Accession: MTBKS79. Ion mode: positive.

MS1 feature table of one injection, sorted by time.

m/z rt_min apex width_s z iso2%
1104.705 22.78 8.6e3 17 - -
469.353 22.81 5.1e4 90 - -
772.265 22.81 2.6e4 8 - -
224.185 22.81 1.7e4 10 - -
469.339 22.81 1.0e4 47 - -
612.208 22.84 2.2e4 57 - -
781.329 22.84 1.7e4 10 - -
199.029 22.84 1.2e4 22 - -
223.453 22.84 1.1e4 40 - -
189.018 22.88 1.2e4 26 - -
306.091 22.91 4.3e4 11 1 -
306.100 22.91 2.6e4 12 - -
351.155 22.91 1.8e4 7 - -
188.019 22.91 1.6e4 24 - -
306.102 22.91 1.4e4 10 - -
914.316 22.91 1.0e4 13 - -
117.590 22.91 9.7e3 45 - -
239.212 22.91 9.0e3 17 - -
142.097 22.91 8.9e3 18 - -
611.187 22.94 5.6e4 9 1 -
681.128 22.94 1.5e4 11 - -
683.125 22.94 1.0e4 9 - -
640.287 22.94 9.3e3 8 - -
411.139 22.97 4.5e4 9 - -
394.113 22.97 4.3e4 9 - -
818.397 22.97 9.7e3 27 - -
391.284 22.97 9.3e3 31 - -
320.112 23.00 2.9e4 9 - -
249.206 23.00 1.8e4 23 - -
1124.596 23.00 9.9e3 20 - -
304.646 23.00 8.9e3 39 - -
380.037 23.03 1.4e4 25 - -
834.909 23.03 1.0e4 43 - -
225.148 23.06 3.8e4 9 - -
355.150 23.06 1.8e4 16 - -
189.016 23.06 1.2e4 57 - -
266.175 23.11 2.0e4 9 - -
308.000 23.11 1.6e4 12 - -
142.097 23.11 1.2e4 24 - -
540.946 23.14 3.7e4 48 - -
382.029 23.14 2.5e4 45 - -
610.273 23.14 2.2e4 15 - -
224.185 23.14 2.0e4 32 - -
378.039 23.17 4.2e4 212 1 -
381.035 23.23 2.7e4 12 - -
408.071 23.26 2.3e4 8 - -
188.020 23.26 1.9e4 10 - -
1061.335 23.29 5.1e4 8 - -
265.586 23.29 3.2e4 8 - -
265.580 23.29 2.6e4 10 - -
1363.511 23.29 2.0e4 8 - -
386.123 23.29 1.8e4 10 - -
265.582 23.29 1.8e4 8 - -
265.590 23.29 1.7e4 8 - -
386.134 23.29 1.3e4 8 - -
199.029 23.29 9.9e3 18 - -
353.133 23.34 4.1e4 8 - -
1188.031 23.34 2.9e4 8 - -
142.097 23.34 1.1e4 16 - -
493.117 23.37 1.5e4 37 - -
353.126 23.37 9.3e3 8 - -
336.107 23.40 4.6e4 9 - -
381.035 23.40 2.6e4 8 - -
944.381 23.40 1.8e4 9 - -
310.201 23.40 1.6e4 8 - -
382.029 23.43 1.8e4 22 - -
713.136 23.43 9.2e3 8 - -
188.016 23.49 1.8e4 58 - -
249.206 23.49 1.5e4 25 - -
470.357 23.57 2.6e4 236 - -
224.185 23.57 1.7e4 16 - -
475.181 23.61 5.2e4 9 - -
198.185 23.61 1.3e4 20 - -
1118.765 23.61 1.1e4 58 - -
610.305 23.61 1.0e4 137 - -
540.604 23.64 1.1e4 18 - -
199.029 23.64 1.0e4 77 - -
446.132 23.67 3.0e4 8 - -
189.015 23.67 1.4e4 74 - -
380.037 23.70 1.3e4 29 - -
382.029 23.77 2.1e4 23 - -
189.018 23.77 1.0e4 85 - -
819.414 23.77 8.8e3 82 - -
469.353 23.88 5.4e4 33 - -
224.186 23.88 1.9e4 20 - -
551.852 23.88 1.8e4 47 2 -
198.185 23.88 1.0e4 21 - -
188.020 23.91 1.7e4 18 - -
366.176 23.94 1.6e4 8 - -
117.590 23.94 1.1e4 17 - -
852.560 23.94 8.7e3 29 - -
772.266 23.97 4.3e4 14 1 -
188.019 23.97 1.7e4 77 - -
812.417 23.97 1.1e4 64 - -
531.170 24.06 4.9e4 13 - -
541.281 24.06 2.1e4 83 - -
381.035 24.09 2.9e4 44 - -
142.097 24.12 1.3e4 13 - -
811.902 24.12 1.2e4 23 - -
1146.753 24.18 3.7e4 10 1 -
